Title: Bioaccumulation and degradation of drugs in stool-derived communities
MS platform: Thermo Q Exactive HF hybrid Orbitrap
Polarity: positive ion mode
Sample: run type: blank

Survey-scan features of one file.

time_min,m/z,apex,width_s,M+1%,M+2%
1.69,214.0801,1.9e5,3,-,-
1.69,99.0140,1.5e5,2,-,-
1.69,409.8203,7.9e4,20,-,-
1.69,196.0168,6.7e4,13,-,-
1.69,143.1261,6.4e4,10,-,-
1.69,203.1391,6.0e4,3,-,-
1.70,192.1595,5.5e5,5,10,-
1.70,196.1591,1.4e5,9,-,-
1.70,182.9398,1.3e5,12,-,-
1.70,302.3055,1.2e5,14,-,-
1.70,196.0480,9.7e4,10,-,-
1.70,205.0172,8.6e4,12,-,-
1.70,132.0961,8.0e4,6,-,-
1.70,330.3366,7.6e4,3,-,-
1.70,224.9886,7.2e4,3,-,-
1.70,455.8070,7.1e4,2,-,-
1.70,141.0899,6.1e4,11,-,-
1.70,128.1435,5.7e4,3,-,-
1.70,118.1229,8.8e5,5,9,-
1.70,77.0395,2.1e5,9,-,-
1.70,196.1190,1.1e5,12,-,-
1.70,137.0459,9.6e4,3,-,-
1.70,152.9950,9.1e4,23,-,-
1.70,158.9724,8.5e4,29,-,-
1.70,182.1904,7.5e4,7,-,-
1.70,174.1278,6.6e4,7,-,-
1.70,391.2846,6.2e4,5,-,-
1.71,130.1592,5.5e5,16,-,-
1.71,136.0217,2.3e5,110,-,-
1.71,230.2479,1.5e5,9,-,-
1.71,214.1494,1.3e5,7,-,-
1.71,182.9976,1.0e5,9,-,-
1.71,115.0756,9.7e4,19,-,-
1.71,290.2690,8.9e4,14,-,-
1.71,199.1443,7.3e4,2,-,-
1.72,154.0863,1.9e5,6,-,-
1.72,124.0924,8.9e4,2,-,-
1.72,330.9306,8.5e4,8,-,-
1.72,139.0755,7.5e4,2,-,-
1.72,163.0978,7.4e4,11,-,-
1.72,182.9621,6.4e4,4,-,-
1.72,536.1658,6.3e4,3,-,-
1.72,143.9809,5.3e4,5,-,-
1.72,274.2741,6.0e5,10,21,-
1.72,304.1908,1.8e5,3,-,-
1.72,138.1026,9.1e4,6,-,-
1.72,201.9759,8.7e4,5,-,-
1.72,109.1015,7.4e4,16,-,-
1.72,140.1071,7.4e4,21,-,-
1.72,153.0659,7.4e4,6,-,-
1.72,125.0963,5.3e4,4,-,-
1.73,305.8995,7.9e5,23,-,-
1.73,149.1113,5.7e5,3,-,-
1.73,89.5072,4.1e5,19,-,-
1.73,219.1744,3.9e5,7,-,-
1.73,327.9186,2.2e5,24,-,-
1.73,212.1182,2.2e5,8,-,-
1.73,286.8921,1.2e5,13,-,-
1.73,371.3160,9.4e4,5,-,-
1.73,465.7913,9.1e4,21,-,-
1.73,95.9738,8.7e4,11,-,-
1.73,159.1493,8.4e4,23,-,-
1.73,196.1537,7.0e4,5,-,-
1.73,209.1539,6.7e4,5,-,-
1.73,110.5188,6.0e4,9,-,-
1.73,309.8954,5.2e4,3,-,-
1.74,110.5221,3.0e5,12,-,-
1.74,299.9128,2.4e5,23,-,-
1.74,289.8895,1.5e5,15,-,-
1.74,99.0141,1.5e5,6,-,-
1.74,219.9725,5.8e4,2,-,-
1.74,137.9986,5.4e4,3,-,-
1.75,302.9160,3.0e5,29,-,-
1.75,359.8188,2.7e5,17,-,-
1.75,246.8629,1.4e5,14,-,-
1.75,159.0305,1.0e5,27,-,-
1.75,160.9728,8.1e4,10,-,-
1.75,188.1284,5.3e4,13,-,-
1.75,268.1042,3.1e5,5,-,-
1.75,109.0226,2.3e5,16,-,-
1.75,198.1768,1.8e5,9,-,-
1.75,97.5147,1.6e5,12,-,-
1.75,102.0665,8.5e4,4,-,-
1.75,306.9024,7.2e4,4,-,-
1.75,505.7495,7.1e4,19,-,-
1.75,194.1177,6.1e4,3,-,-
1.76,196.1801,1.4e5,6,-,-
1.76,288.8912,1.3e5,11,-,-
1.76,433.8193,1.2e5,13,-,-
1.76,258.0365,9.8e4,2,-,-
1.76,197.0010,8.7e4,17,-,-
1.76,81.0452,8.5e4,56,-,-
1.76,213.2146,6.9e4,8,-,-
1.76,239.1490,6.7e4,2,-,-
1.76,221.1537,6.1e4,7,-,-
1.76,203.1392,6.0e4,4,-,-
1.76,152.0475,5.6e4,5,-,-
1.76,233.1627,5.5e4,2,-,-
1.76,134.1062,5.5e4,2,-,-
1.76,170.0272,5.1e4,4,-,-
1.77,61.0483,2.0e5,21,-,-
1.77,77.0395,1.9e5,5,-,-
1.77,113.0712,1.7e5,44,-,-
1.77,102.1306,1.5e5,5,-,-
1.77,405.8245,1.5e5,14,-,-
1.77,246.2429,1.4e5,10,-,-
1.77,214.1054,1.3e5,12,-,-
1.77,218.2115,1.3e5,12,-,-
1.77,77.9993,9.2e4,13,-,-
1.77,141.1023,9.1e4,31,-,-
1.77,132.0741,7.4e4,53,-,-
1.77,226.1803,7.4e4,6,-,-
1.77,112.0872,6.1e4,7,-,-
1.77,125.9725,5.7e4,2,-,-
1.77,277.8603,5.6e4,5,-,-
1.77,125.1075,3.6e5,17,-,-
1.77,303.9042,1.1e5,20,-,-
1.77,175.1383,1.1e5,2,-,-
1.78,214.1455,1.7e5,9,-,-
1.78,169.0973,1.1e5,30,-,-
1.78,245.1287,8.3e4,16,-,-
1.78,304.9165,8.3e4,15,-,-
1.78,357.8235,7.1e4,10,-,-
1.78,272.1857,6.0e4,4,-,-
1.78,280.1627,5.7e4,3,-,-
1.78,143.1067,5.1e4,3,-,-
1.79,285.8937,2.4e5,14,-,-
1.79,82.0656,1.5e5,12,-,-
1.79,440.1255,1.5e5,4,-,-
1.79,279.2069,1.0e5,7,-,-
1.79,438.1274,9.9e4,4,-,-
1.79,199.0006,7.3e4,5,-,-
1.79,72.0825,5.5e4,3,-,-
1.79,214.0803,2.9e5,12,16,-
1.79,214.0776,2.8e5,42,17,-
1.79,98.0139,1.1e5,15,-,-
1.79,318.7925,1.0e5,17,-,-
1.79,136.1122,7.5e4,32,-,-
1.79,160.0230,7.1e4,8,-,-
1.79,112.0396,5.6e4,2,-,-
1.80,214.0336,1.9e5,9,-,-
1.80,182.9758,1.6e5,7,-,-
1.80,287.9803,9.9e4,38,-,-
1.80,87.0557,8.6e4,62,-,-
1.80,182.9621,6.5e4,3,-,-
1.80,279.9002,5.8e4,5,-,-
1.80,404.8160,4.6e4,2,-,-
1.80,138.0551,4.5e4,5,-,-
1.81,156.1384,5.5e5,23,-,-
1.81,130.0501,4.7e5,21,-,-
1.81,329.9183,3.0e5,22,-,-
1.81,126.0774,8.8e4,17,-,-
1.81,160.9729,7.3e4,3,-,-
1.81,331.9168,6.6e4,7,-,-
1.81,184.1332,6.4e4,4,-,-
1.81,330.9312,6.2e4,6,-,-
1.81,111.0807,5.5e4,6,-,-
1.81,235.1539,5.4e4,5,-,-
1.81,182.1903,5.3e4,2,-,-
1.81,124.0614,8.0e4,18,-,-
1.81,107.5176,7.3e4,13,-,-
1.81,168.9196,5.4e4,5,-,-
1.81,60.0364,4.3e4,3,-,-
1.81,112.1124,3.9e4,3,-,-
1.82,115.1232,3.9e5,15,-,-
1.82,127.0868,1.5e5,10,-,-
1.82,88.0972,6.9e4,10,-,-
1.82,196.0170,6.6e4,5,-,-
1.82,201.9760,5.4e4,5,-,-
1.83,104.1073,7.7e5,5,-,-
1.83,112.1575,2.6e5,3,-,-
1.83,80.0499,2.3e5,18,-,-
1.83,98.0968,2.3e5,14,-,-
1.83,214.0301,1.4e5,9,-,-
1.83,196.1589,1.3e5,5,-,-
1.83,98.9846,7.4e4,7,-,-
1.83,161.9696,5.7e4,9,-,-
1.83,198.1492,5.4e4,3,-,-
1.83,212.1032,5.4e4,3,-,-
1.83,109.5219,1.5e5,16,-,-
1.83,111.9686,1.4e5,19,-,-
1.83,99.0138,9.8e4,3,-,-
1.83,214.0701,9.7e4,20,-,-
1.83,138.1026,9.5e4,11,-,-
1.83,205.0861,9.4e4,15,-,-
1.83,336.8029,8.2e4,17,-,-
1.83,112.0954,7.4e4,7,-,-
1.83,197.1674,6.5e4,17,-,-
1.83,117.0913,6.4e4,5,-,-
1.83,112.0509,5.7e4,4,-,-
1.83,168.1384,4.9e4,6,-,-
1.83,128.1434,4.9e4,3,-,-
1.83,464.7226,4.3e4,3,-,-
1.84,144.0656,1.9e5,55,-,-
1.84,197.1287,1.8e5,6,-,-
1.84,437.7962,1.8e5,22,-,-
1.84,407.8217,1.7e5,25,-,-
1.84,101.1077,1.4e5,13,-,-
1.84,300.9208,1.0e5,22,-,-
1.84,167.0817,1.0e5,17,-,-
1.84,228.0075,1.0e5,15,-,-
1.84,146.0602,7.4e4,50,-,-
1.84,88.1277,7.1e4,13,-,-
1.84,141.0660,7.0e4,18,-,-
1.84,174.1279,5.4e4,5,-,-
1.84,168.1232,5.0e4,5,-,-
1.84,229.1547,4.8e4,4,-,-
1.84,137.9985,4.8e4,10,-,-
1.85,110.5221,2.5e5,9,-,-
1.85,75.1003,1.7e5,15,-,-
1.85,214.9701,6.8e4,16,-,-
1.85,83.0860,6.7e4,7,-,-
1.85,213.2148,6.5e4,16,-,-
1.85,455.8068,6.2e4,8,-,-
1.86,182.9402,8.3e4,16,-,-
1.86,152.0474,6.4e4,3,-,-
1.86,181.1336,5.3e4,2,-,-
1.86,258.0061,4.9e4,4,-,-
1.86,211.1442,1.6e5,29,-,-
1.86,155.1068,7.7e4,5,-,-
1.86,241.0019,6.1e4,2,-,-
1.87,147.1129,3.8e5,23,-,-
1.87,102.1476,9.0e4,9,-,-
1.87,391.2844,7.0e4,21,-,-
1.87,198.1602,6.0e4,8,-,-
1.87,209.0921,5.7e4,5,-,-
1.87,191.1286,5.5e4,7,-,-
1.88,142.1228,5.9e5,29,13,-
1.88,183.9850,1.9e5,5,-,-
1.88,125.0844,1.7e5,9,-,-
1.88,87.0921,1.2e5,13,-,-
1.88,159.1211,6.9e4,17,-,-
1.88,170.0272,6.1e4,5,-,-
1.88,111.0920,8.5e5,25,-,-
1.88,60.0580,5.4e5,8,-,-
1.88,193.1086,3.0e5,9,-,-
1.88,110.0716,1.6e5,13,-,-
1.88,196.1211,7.1e4,3,-,-
1.88,152.0707,5.2e4,5,-,-
1.88,133.0610,5.2e4,4,-,-
1.89,85.1321,4.2e5,2,-,-
1.89,214.1090,1.2e5,13,-,-
1.89,132.1080,9.1e4,5,-,-
1.89,196.2197,8.2e4,19,-,-
1.89,171.9931,6.7e4,6,-,-
1.89,232.0271,5.3e4,4,-,-
1.89,319.8885,5.0e4,5,-,-
1.89,221.1382,4.8e4,4,-,-
1.90,77.0396,1.9e5,13,-,-
1.90,214.1481,1.6e5,10,-,-
1.90,183.0307,8.8e4,12,-,-
1.90,89.0714,6.3e4,9,-,-
1.90,464.7577,6.1e4,3,-,-
1.90,99.0808,5.0e4,9,-,-
1.90,145.1225,4.3e4,5,-,-
1.90,397.7928,4.3e4,3,-,-
1.90,175.1191,3.9e5,28,-,-
1.90,161.1174,6.0e4,5,-,-
1.90,140.0820,5.7e4,17,-,-
1.90,96.0811,3.8e4,5,-,-
1.91,247.0377,1.1e5,18,-,-
1.91,167.0816,6.8e4,3,-,-
1.91,203.1391,4.9e4,11,-,-
1.91,623.6198,4.2e4,6,-,-
1.92,455.8069,6.5e4,5,-,-
1.92,68.1300,8.8e5,3,-,-
1.92,66.1159,8.0e5,2,-,-
1.92,60.0580,7.3e5,3,-,-
1.92,84.1264,4.7e5,3,-,-
1.92,143.1854,2.2e5,3,-,-
1.92,86.1296,2.0e5,2,-,-
1.92,124.0816,1.1e5,5,-,-
1.92,222.9682,1.1e5,3,-,-
1.92,69.0453,9.7e4,13,-,-
1.92,84.9119,5.2e4,2,-,-
1.92,304.8919,5.1e4,2,-,-
1.92,212.1488,4.4e4,7,-,-
1.93,232.9969,3.6e5,3,-,-
1.93,171.0280,2.6e5,3,-,-
1.93,332.9217,1.0e5,2,-,-
1.93,124.0925,1.0e5,9,-,-
1.93,85.3532,7.4e4,2,-,-
1.93,95.9739,5.4e4,4,-,-
1.93,358.9626,5.0e4,4,-,-
1.93,151.0867,4.7e4,3,-,-
1.94,76.0762,3.0e5,3,-,-
1.94,69.1378,6.6e4,3,-,-
1.94,229.1549,5.9e4,11,-,-
1.94,95.0860,5.0e4,2,-,-
1.95,97.0764,3.1e5,13,-,-
1.95,171.0765,6.3e4,22,-,-
1.95,252.2074,6.2e4,4,-,-
1.95,182.9941,1.1e5,5,-,-
1.95,595.5888,8.9e4,5,-,-
1.95,184.1447,7.5e4,4,-,-
1.95,182.9410,7.4e4,14,-,-
1.95,722.5101,7.0e4,13,-,-
1.95,143.1180,6.6e4,7,-,-
1.95,157.0973,5.4e4,29,-,-
1.96,254.2229,3.1e5,11,-,-
1.96,272.1430,9.2e4,7,-,-
1.96,139.9986,8.1e4,6,-,-
1.96,221.1536,6.1e4,14,-,-
1.96,158.9854,5.9e4,7,-,-
1.96,282.9107,5.9e4,13,-,-
1.96,96.9723,5.5e4,12,-,-
1.96,330.9312,5.3e4,8,-,-
1.96,241.0021,5.0e4,2,-,-
1.96,213.1599,4.6e4,6,-,-
1.97,320.8842,1.9e5,23,-,-
1.97,179.0353,1.4e5,3,-,-
1.97,442.4006,1.3e5,8,-,-
1.97,132.0948,7.4e4,6,-,-
1.97,117.1025,5.6e4,4,-,-
1.97,117.1137,4.9e4,2,-,-
1.97,193.9593,6.2e4,9,-,-
1.97,134.0603,6.2e4,13,-,-
1.97,182.9986,4.5e4,3,-,-
1.98,200.0119,9.0e4,10,-,-
1.98,132.1078,8.3e4,10,-,-
1.98,117.0913,7.0e4,9,-,-
1.98,332.8605,4.9e4,4,-,-
1.99,90.0918,5.5e5,3,-,-
1.99,183.0321,7.0e4,5,-,-
1.99,433.8194,5.4e4,4,-,-
1.99,397.7929,5.2e4,6,-,-
1.99,340.1555,1.7e5,2,-,-
1.99,73.0766,1.3e5,12,-,-
1.99,376.2119,1.3e5,2,-,-
1.99,130.0977,1.1e5,7,-,-
1.99,185.1650,1.0e5,5,-,-
1.99,100.0397,5.8e4,50,-,-
1.99,385.3510,5.6e4,22,-,-
1.99,160.0230,5.0e4,6,-,-
1.99,177.9798,4.7e4,5,-,-
1.99,251.1502,4.5e4,3,-,-
1.99,168.1232,4.1e4,4,-,-
1.99,306.9024,3.4e4,2,-,-
2.00,198.1768,1.7e5,12,-,-
2.00,196.1592,1.2e5,12,-,-
2.00,135.1291,1.0e5,2,-,-
2.00,184.1082,9.8e4,11,-,-
2.00,156.1134,7.5e4,11,-,-
2.00,228.2324,7.4e4,28,-,-
2.00,112.0872,7.0e4,14,-,-
2.00,116.0821,6.8e4,2,-,-
2.00,186.1854,5.8e4,24,-,-
2.00,149.1174,5.7e4,4,-,-
2.00,181.0973,5.1e4,5,-,-
2.00,251.1280,4.5e4,6,-,-
2.00,87.0638,3.5e4,6,-,-
2.01,88.0761,7.1e5,22,-,-
2.01,167.0817,7.3e4,8,-,-
2.01,117.0661,6.6e4,8,-,-
2.01,72.0825,6.0e4,2,-,-
2.01,385.2455,5.5e4,4,-,-
2.01,566.5703,5.1e4,9,-,-
2.01,227.1391,4.9e4,7,-,-
2.01,142.9967,4.3e4,3,-,-
2.02,134.1177,1.6e5,3,-,-
2.02,214.1056,9.5e4,12,-,-
2.02,171.9932,6.8e4,5,-,-
2.02,108.0740,6.2e4,4,-,-
2.02,95.0860,6.0e4,13,-,-
2.02,235.1691,5.6e4,2,-,-
2.02,171.1382,5.4e4,4,-,-
2.02,432.2381,5.3e4,10,-,-
2.02,208.1277,4.7e4,2,-,-
2.02,184.1333,4.4e4,7,-,-
2.02,244.1910,4.2e4,5,-,-
2.02,152.0820,4.1e4,18,-,-
2.02,318.8868,4.6e5,39,-,-
2.02,242.2845,8.0e4,7,-,-
2.02,196.1550,6.2e4,8,-,-
2.02,380.8869,6.0e4,9,-,-
2.02,83.0860,5.8e4,5,-,-
2.02,183.1494,5.4e4,14,-,-
2.02,332.8933,5.3e4,5,-,-
2.02,212.1184,5.2e4,3,-,-
2.02,152.0708,5.1e4,10,-,-
2.02,124.0760,4.9e4,8,-,-
2.02,235.1542,4.3e4,6,-,-
2.02,199.1442,3.3e4,2,-,-
2.03,214.1447,1.2e5,8,-,-
2.03,112.0396,3.4e4,3,-,-
2.03,119.0860,3.2e4,3,-,-
2.04,214.0704,1.1e5,4,-,-
2.04,182.9759,8.9e4,8,-,-
2.04,156.1020,5.8e4,31,-,-
2.04,141.0911,5.1e4,4,-,-
2.04,207.1592,4.2e4,4,-,-
2.04,182.9708,4.0e4,6,-,-
2.04,89.0795,3.8e4,4,-,-
2.04,85.0765,3.8e4,4,-,-
2.04,113.9640,8.6e5,10,-,-
2.04,167.1544,6.0e4,3,-,-
2.04,388.3423,4.9e4,12,-,-
2.04,105.0338,4.6e4,3,-,-
2.04,182.9982,4.0e4,3,-,-
2.04,294.2065,3.8e4,3,-,-
